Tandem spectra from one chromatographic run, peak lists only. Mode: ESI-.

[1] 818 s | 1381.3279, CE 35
Vs [above 60% of base peak]: 1292.9373.

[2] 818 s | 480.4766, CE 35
Vs [above 60% of base peak]: 461.9685, 462.9959. S [25-60%]: 434.7989. M [5-25%]: 155.9535, 302.0069, 336.7853, 433.9339, 443.3053, 456.9995, 470.8665, 473.8279.

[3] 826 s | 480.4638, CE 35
Vs [above 60% of base peak]: 407.0484, 433.8802. S [25-60%]: 152.9189, 270.0178, 420.7887, 437.0138, 453.9529, 463.2924, 471.4210. M [5-25%]: 212.8407, 256.2360, 395.3838, 442.2047, 455.9854.

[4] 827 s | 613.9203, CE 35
Vs [above 60% of base peak]: 254.2184, 535.3387, 558.2045, 567.4849, 570.6574, 595.8416. S [25-60%]: 272.0828, 577.3429, 591.0403, 595.0203, 598.9695. M [5-25%]: 466.2023, 515.2793, 538.1708.

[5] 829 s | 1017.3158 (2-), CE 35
Vs [above 60% of base peak]: 849.0630, 900.6896.

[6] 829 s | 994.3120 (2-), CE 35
Vs [above 60% of base peak]: 748.3334, 963.8149.

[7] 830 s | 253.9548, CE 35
Vs [above 60% of base peak]: 207.0749, 208.0531, 235.8186. S [25-60%]: 209.9067. M [5-25%]: 178.9895, 209.1145, 225.9718, 237.9988. W [below 5%]: 191.2020.

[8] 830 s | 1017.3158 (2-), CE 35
Vs [above 60% of base peak]: 995.2891, 996.5515. S [25-60%]: 657.5201, 1000.3873.

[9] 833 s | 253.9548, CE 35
Vs [above 60% of base peak]: 208.0157, 235.9740. S [25-60%]: 207.0635, 209.9356. M [5-25%]: 205.9142, 221.8974, 225.9790, 236.8789, 239.0258.

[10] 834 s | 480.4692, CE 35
Vs [above 60% of base peak]: 461.7724. M [5-25%]: 219.0494, 310.1572, 393.0947, 405.8398, 406.8647, 431.0053, 433.9102, 436.6804, 463.0392. W [below 5%]: 445.1893.

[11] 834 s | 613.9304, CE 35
Vs [above 60% of base peak]: 525.6767, 565.2482, 571.7974, 585.3972. S [25-60%]: 553.0225, 581.8754. M [5-25%]: 291.8406, 317.0757, 523.8618, 568.2323, 599.9673.

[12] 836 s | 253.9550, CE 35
Vs [above 60% of base peak]: 206.9909, 208.0524, 236.0325. M [5-25%]: 165.8090, 209.9752, 223.9059. W [below 5%]: 164.0355, 191.9208, 237.2051.

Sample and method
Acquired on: LTQ-FT (Thermo Fisher Scientific)
Sample: blank injection
Dataset: LC-MS analysis of parsley
Repository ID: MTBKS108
